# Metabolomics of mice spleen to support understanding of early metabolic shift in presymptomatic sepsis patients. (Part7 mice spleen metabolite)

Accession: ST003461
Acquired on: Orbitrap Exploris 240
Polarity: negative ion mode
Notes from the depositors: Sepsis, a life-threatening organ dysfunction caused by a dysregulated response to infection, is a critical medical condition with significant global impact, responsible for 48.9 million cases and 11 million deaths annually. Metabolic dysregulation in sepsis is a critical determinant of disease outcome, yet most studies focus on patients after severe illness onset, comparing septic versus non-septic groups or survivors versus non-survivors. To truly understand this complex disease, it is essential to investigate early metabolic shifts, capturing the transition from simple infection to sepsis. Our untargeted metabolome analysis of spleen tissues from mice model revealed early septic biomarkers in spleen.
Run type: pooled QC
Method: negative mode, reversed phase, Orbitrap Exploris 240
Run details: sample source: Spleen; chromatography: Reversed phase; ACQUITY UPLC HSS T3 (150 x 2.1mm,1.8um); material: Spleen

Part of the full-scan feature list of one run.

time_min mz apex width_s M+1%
4.54 244.130 1.2e5 3 -
4.54 219.845 9.4e4 7 -
4.54 205.840 7.4e4 7 -
4.54 207.837 7.4e4 8 -
4.54 221.843 6.7e4 7 -
4.54 423.248 6.4e4 3 -
4.54 185.845 6.1e4 7 -
4.55 429.247 3.8e5 3 -
4.55 456.222 1.9e5 4 20
4.55 137.899 1.8e5 9 -
4.55 373.209 1.7e5 3 16
4.55 387.225 1.3e5 3 -
4.55 334.003 5.6e4 3 -
4.56 296.956 3.7e5 3 -
4.56 313.959 2.6e5 3 -
4.56 108.020 2.5e5 3 -
4.56 152.023 1.6e5 3 -
4.56 197.902 1.2e5 9 -
4.56 303.930 9.6e4 3 -
4.56 337.960 9.2e4 3 -
4.56 344.031 9.1e4 4 -
4.56 276.899 8.9e4 3 -
4.56 250.951 7.0e4 3 -
4.56 341.954 6.3e4 5 -
4.56 278.896 6.3e4 3 -
4.57 414.284 2.1e5 3 -
4.57 286.141 1.9e5 5 -
4.57 239.903 1.9e5 5 -
4.57 248.925 1.6e5 4 -
4.57 286.928 1.3e5 3 -
4.57 250.922 1.2e5 4 -
4.57 236.930 7.4e4 11 -
4.58 89.024 3.3e5 23 8
4.58 288.120 1.4e5 3 -
4.58 700.382 1.1e5 3 -
4.59 376.057 1.7e5 3 -
4.59 362.051 1.7e5 3 -
4.59 366.029 1.6e5 2 -
4.59 356.000 1.5e5 4 -
4.59 357.997 9.1e4 3 -
4.59 611.316 5.8e4 3 -
4.60 187.109 4.1e5 3 -
4.60 111.020 2.8e5 3 -
4.60 302.045 2.6e5 3 -
4.60 407.052 1.6e5 3 -
4.60 331.062 1.0e5 5 -
4.60 331.036 7.9e4 3 -
4.60 528.117 7.4e4 2 -
4.61 342.987 4.6e5 3 -
4.61 359.031 3.1e5 3 -
4.61 540.044 2.8e5 3 29
4.61 383.990 2.1e5 3 -
4.61 576.020 1.7e5 3 -
4.61 110.025 1.4e5 3 -
4.61 488.917 1.3e5 3 -
4.61 244.059 8.8e4 3 -
4.61 459.257 8.7e4 3 -
4.61 332.959 8.7e4 3 -
4.61 405.901 8.5e4 3 -
4.61 338.184 8.2e4 5 -
4.61 386.241 7.6e4 4 -
4.61 580.130 7.5e4 3 -
4.61 201.071 6.5e4 5 -
4.61 152.035 6.5e4 3 -
4.61 333.094 6.4e4 3 -
4.61 311.050 6.2e4 3 -
4.62 359.109 2.1e5 3 -
4.62 347.110 1.9e5 3 -
4.62 403.904 9.9e4 3 -
4.62 385.989 6.6e4 3 -
4.62 343.946 6.5e4 3 -
4.62 371.921 5.8e4 3 -
4.64 275.089 3.3e5 3 17
4.64 364.003 1.2e5 3 -
4.64 353.974 9.0e4 2 -
4.64 429.986 8.1e4 3 -
4.64 115.040 7.7e4 4 -
4.65 329.220 1.1e5 3 -
4.66 276.102 4.7e5 3 -
4.66 344.031 2.6e5 3 -
4.66 345.039 1.8e5 3 -
4.66 334.003 1.3e5 3 -
4.66 201.124 1.1e5 3 -
4.66 406.093 1.1e5 3 -
4.66 369.979 1.0e5 3 -
4.66 436.093 8.5e4 3 -
4.66 130.087 8.2e4 3 -
4.66 387.225 5.5e4 6 -
4.67 259.094 4.6e5 3 -
4.67 302.136 2.7e5 3 -
4.67 162.023 1.2e5 3 -
4.67 274.141 9.3e4 3 -
4.67 371.976 5.7e4 3 -
4.68 403.068 4.0e5 3 -
4.68 393.040 3.0e5 3 -
4.68 372.139 1.9e5 3 -
4.68 757.915 1.8e5 3 67
4.68 383.011 1.8e5 2 -
4.68 286.888 1.6e5 3 -
4.68 260.940 1.4e5 3 -
4.68 358.071 1.3e5 3 -
4.68 250.911 1.1e5 3 -
4.68 296.917 1.1e5 3 -
4.68 385.008 1.1e5 2 -
4.68 288.885 1.0e5 3 -
4.68 395.037 9.6e4 2 -
4.69 125.873 1.7e5 9 -
4.69 902.435 9.7e4 3 -
4.70 263.071 3.4e5 3 -
4.70 245.060 3.0e5 3 -
4.70 315.168 1.6e5 3 -
4.70 332.146 1.1e5 3 -
4.70 596.295 1.0e5 3 -
4.70 415.145 8.5e4 3 -
4.70 301.152 7.2e4 3 -
4.70 792.853 6.9e4 3 -
4.71 419.990 3.3e5 3 -
4.71 464.988 2.5e5 3 -
4.71 404.205 1.8e5 3 -
4.71 444.930 1.6e5 3 -
4.71 528.352 1.4e5 3 -
4.71 565.921 1.4e5 3 -
4.71 454.959 1.3e5 3 -
4.71 446.927 9.5e4 3 -
4.71 409.961 8.8e4 3 -
4.71 247.963 7.6e4 4 -
4.71 388.053 7.4e4 3 -
4.71 337.129 7.3e4 3 -
4.72 161.046 2.8e5 3 -
4.72 850.947 1.7e5 2 74
4.72 816.937 1.3e5 2 -
4.72 304.152 1.1e5 3 -
4.72 403.105 8.6e4 3 -
4.72 357.226 8.1e4 2 -
4.72 237.934 6.0e4 3 -
4.74 201.088 4.0e5 3 -
4.74 213.124 1.5e5 3 -
4.75 408.202 4.7e5 3 16
4.75 486.218 3.3e5 3 -
4.75 437.089 2.5e5 3 22
4.75 435.221 2.4e5 3 -
4.75 372.225 1.9e5 3 -
4.75 418.231 1.9e5 3 -
4.75 392.091 1.7e5 3 -
4.75 613.197 1.5e5 2 -
4.75 427.060 1.5e5 4 -
4.75 261.109 1.5e5 3 -
4.75 340.199 1.4e5 3 -
4.75 348.008 1.4e5 3 -
4.75 337.980 1.3e5 3 -
4.75 666.231 9.2e4 3 -
4.75 363.084 8.0e4 2 -
4.75 217.083 7.9e4 3 -
4.75 417.031 6.4e4 3 -
4.76 552.166 4.8e5 3 -
4.76 345.128 2.9e5 3 -
4.76 321.031 2.7e5 3 -
4.76 331.060 2.6e5 3 -
4.76 235.120 2.5e5 3 -
4.76 381.139 2.3e5 3 -
4.76 330.052 2.1e5 3 -
4.76 303.123 1.8e5 3 -
4.76 320.023 1.6e5 3 -
4.76 267.146 1.4e5 3 -
4.76 347.104 1.2e5 3 -
4.76 333.060 1.2e5 3 -
4.76 323.029 9.1e4 3 -
4.76 374.062 9.1e4 3 -
4.76 257.131 9.0e4 3 -
4.76 316.152 8.7e4 4 -
4.76 359.994 8.6e4 3 -
4.76 322.020 7.4e4 3 -
4.76 364.033 7.2e4 3 -
4.76 379.006 7.2e4 3 -
4.76 299.122 5.8e4 3 -
4.76 538.022 5.5e4 3 -
4.77 603.338 2.4e5 3 27
4.77 116.929 1.5e5 78 -
4.77 434.016 6.5e4 3 -
4.77 354.004 5.6e4 3 -
4.78 346.056 1.4e5 3 -
4.78 497.177 1.0e5 3 -
4.79 301.131 3.7e5 3 27
4.79 339.941 1.2e5 4 18
4.79 377.915 9.4e4 4 -
4.79 485.237 9.3e4 3 -
4.79 349.970 8.4e4 4 -
4.79 288.157 6.9e4 3 -
4.80 251.053 1.9e5 4 -
4.80 420.974 1.4e5 3 -
4.80 274.141 1.4e5 3 -
4.80 375.918 1.3e5 4 -
4.80 318.167 1.0e5 4 -
4.81 288.120 1.7e5 3 -
4.81 346.162 1.4e5 3 -
4.81 240.099 1.3e5 2 -
4.81 542.301 7.9e4 3 -
4.81 317.099 6.0e4 3 -
4.82 132.868 3.3e5 17 -
4.82 134.865 2.2e5 25 -
4.82 348.859 1.7e5 53 -
4.82 157.872 1.2e5 15 -
4.82 831.422 1.2e5 3 -
4.82 286.189 9.6e4 3 -
4.82 373.209 8.3e4 3 -
4.82 374.993 7.5e4 3 -
4.82 385.021 7.3e4 5 -
4.82 345.178 7.0e4 3 -
4.82 364.964 5.5e4 3 -
4.84 886.465 3.6e5 3 88
4.84 125.873 3.5e5 5 -
4.84 244.130 2.2e5 4 9
4.84 136.863 1.1e5 17 -
4.84 123.902 7.9e4 14 -
4.84 511.793 7.4e4 23 28
4.84 240.855 6.5e4 14 -
4.85 215.869 4.3e5 11 -
4.85 382.173 3.1e5 3 18
4.85 127.870 2.3e5 14 -
4.85 197.902 1.7e5 17 -
4.85 207.837 1.4e5 7 -
4.85 205.840 1.1e5 11 -
4.85 221.843 8.4e4 11 -
4.85 402.236 6.6e4 3 -
4.85 465.787 6.1e4 24 -
4.85 402.113 5.6e4 3 -
4.85 153.913 5.6e4 14 -
4.86 231.099 4.2e5 3 12
4.86 277.086 4.0e5 4 11
4.86 199.072 1.2e5 3 -
4.86 628.270 1.1e5 3 -
4.86 414.247 6.8e4 3 -
4.86 408.026 5.6e4 2 -
4.87 357.251 8.7e4 3 -
4.88 730.365 4.4e5 3 35
4.88 343.199 2.2e5 3 -
4.88 258.146 1.7e5 3 -
4.88 393.040 1.6e5 3 -
4.88 515.146 1.1e5 3 -
4.88 429.017 1.0e5 2 -
4.88 561.152 8.4e4 3 -
4.88 431.013 7.1e4 3 -
4.88 372.139 5.8e4 3 -
4.89 438.211 8.7e4 3 -
4.89 667.354 8.6e4 2 -
4.90 125.873 3.7e5 5 -
4.90 217.866 2.5e5 14 -
4.90 601.248 2.4e5 3 27
4.90 180.900 2.4e5 22 -
4.90 229.874 2.2e5 14 -
4.90 126.881 2.1e5 25 -
4.90 170.871 1.9e5 21 -
4.90 302.172 1.7e5 3 -
4.90 128.878 1.4e5 21 -
4.90 329.183 1.4e5 3 -
4.90 219.845 1.4e5 11 -
4.90 172.868 1.3e5 20 -
4.90 183.848 1.3e5 17 -
4.90 185.845 9.3e4 15 -
4.90 257.914 9.0e4 19 -
4.90 326.830 9.0e4 17 -
4.90 211.918 8.8e4 17 -
4.90 248.887 8.8e4 11 -
4.90 238.858 8.8e4 15 -
4.90 315.168 8.0e4 3 -
4.90 231.871 7.1e4 15 -
4.90 193.877 6.6e4 15 -
4.90 197.890 6.0e4 15 -
4.90 153.900 5.6e4 15 -
4.90 338.859 5.5e4 15 -
4.90 199.899 5.5e4 21 -
4.91 695.349 1.2e5 3 -
4.91 766.401 1.2e5 3 -
4.91 349.868 9.3e4 44 -
4.91 92.920 5.9e4 25 -
4.92 637.343 3.9e5 3 27
4.92 358.047 2.5e5 3 -
4.92 348.018 1.8e5 3 -
4.92 357.226 1.6e5 3 -
4.92 800.440 1.1e5 3 -
4.92 823.444 1.1e5 3 70
4.92 359.055 9.4e4 3 -
4.92 383.995 6.2e4 2 -
4.94 273.073 4.5e5 3 -
4.94 361.961 4.2e5 3 12
4.94 315.204 2.7e5 3 -
4.94 487.235 2.3e5 3 52
4.94 351.932 1.8e5 3 -
4.94 265.041 1.7e5 3 -
4.94 815.428 1.5e5 3 65
4.94 353.929 1.4e5 3 -
4.94 290.063 1.4e5 3 -
4.94 568.139 9.3e4 3 -
4.95 396.026 3.6e5 3 21
4.95 357.251 3.1e5 3 -
4.95 466.279 2.0e5 3 -
4.95 409.257 1.2e5 3 -
4.95 639.304 8.9e4 2 -
4.95 301.152 8.8e4 3 -
4.95 351.029 8.4e4 3 -
4.95 377.966 8.3e4 3 -
4.95 472.253 7.1e4 2 -
4.96 518.249 4.9e5 3 30
4.96 102.949 3.7e5 120 -
4.96 385.998 2.6e5 3 -
4.96 516.268 1.3e5 3 -
4.96 375.969 1.2e5 3 -
4.96 359.157 9.4e4 3 -
4.96 387.994 7.5e4 3 -
4.96 308.864 5.6e4 19 -
4.97 420.225 2.9e5 3 21
4.97 336.859 2.6e5 25 11
4.97 136.910 2.4e5 25 -
4.97 239.903 2.2e5 25 -
4.97 138.907 8.2e4 25 -
4.97 258.916 7.6e4 19 -
4.97 182.897 6.6e4 22 -
4.97 320.886 5.5e4 15 -
4.97 387.189 5.5e4 3 -
4.98 695.421 3.0e5 3 77
4.98 723.932 2.8e5 3 86
4.98 766.386 1.8e5 3 38
4.98 718.424 1.7e5 3 83
4.98 746.935 1.2e5 3 -
4.98 358.173 7.8e4 3 -
4.98 908.460 7.8e4 3 99
4.99 371.981 3.2e5 3 14
4.99 361.953 1.7e5 3 -
4.99 351.081 1.5e5 2 -
4.99 251.053 1.2e5 3 -
4.99 363.950 1.1e5 3 -
4.99 366.215 8.2e4 3 -
5.00 289.104 4.9e5 3 -
5.00 258.146 4.5e5 3 11
5.00 326.984 3.0e5 3 -
5.00 337.012 2.7e5 3 -
5.00 325.989 2.6e5 3 -
5.00 327.987 2.0e5 3 -
5.00 524.284 1.4e5 3 24
5.00 372.139 9.6e4 3 -
5.00 328.981 8.8e4 3 -
5.00 328.994 7.1e4 3 -
5.00 509.199 6.8e4 3 -
5.00 342.052 6.8e4 3 -
5.00 482.943 6.7e4 3 -
5.00 383.114 6.7e4 3 -
5.00 259.070 5.9e4 3 -
5.01 334.081 2.8e5 3 -
5.01 502.174 2.6e5 3 -
5.01 338.015 2.3e5 3 -
5.01 300.042 2.0e5 3 -
5.01 291.021 1.4e5 3 -
5.01 301.050 1.2e5 3 -
5.01 326.997 1.2e5 3 -
5.01 288.157 1.2e5 5 -
5.01 496.241 9.5e4 3 -
5.01 374.012 9.3e4 3 -
5.01 317.094 8.3e4 3 -
5.01 290.013 7.9e4 3 -
5.01 419.009 6.8e4 3 -
5.01 344.052 6.5e4 3 -
5.02 244.130 4.6e5 3 -
5.02 280.107 2.1e5 3 -
5.02 290.136 1.9e5 3 -
5.02 245.097 1.5e5 3 -
5.02 386.113 1.5e5 3 -
5.02 358.123 1.3e5 3 -
5.02 354.176 9.5e4 3 -
5.02 282.104 8.3e4 3 -
5.02 373.004 6.4e4 3 -
5.03 439.195 3.7e5 3 20
5.03 324.168 3.6e5 3 13
5.03 358.047 1.4e5 2 -
5.03 348.018 9.5e4 3 -
5.03 315.204 6.2e4 3 -
5.04 385.257 1.4e5 3 -
5.04 345.214 1.2e5 3 -
5.04 205.035 1.1e5 3 -
5.04 359.055 8.0e4 3 -
5.04 482.187 6.1e4 3 -
5.06 413.004 4.6e5 3 14
5.06 589.074 2.4e5 3 -
5.06 588.254 1.8e5 3 -
5.06 335.061 1.5e5 3 -
5.06 135.032 1.4e5 3 -
5.06 326.057 1.3e5 3 -
5.06 366.998 8.9e4 3 -
5.06 383.042 7.7e4 3 -
5.06 431.063 6.7e4 3 -
5.06 408.001 6.0e4 3 -
5.07 237.092 4.6e5 2 -
5.07 411.996 4.2e5 4 -
5.07 391.938 3.5e5 4 19
5.07 360.071 9.6e4 3 -
5.07 512.929 7.3e4 3 -
5.07 397.031 6.3e4 3 -
5.08 401.967 2.6e5 4 22
5.09 400.257 1.4e5 3 -
5.09 386.155 1.2e5 3 -
5.09 851.511 1.1e5 3 -
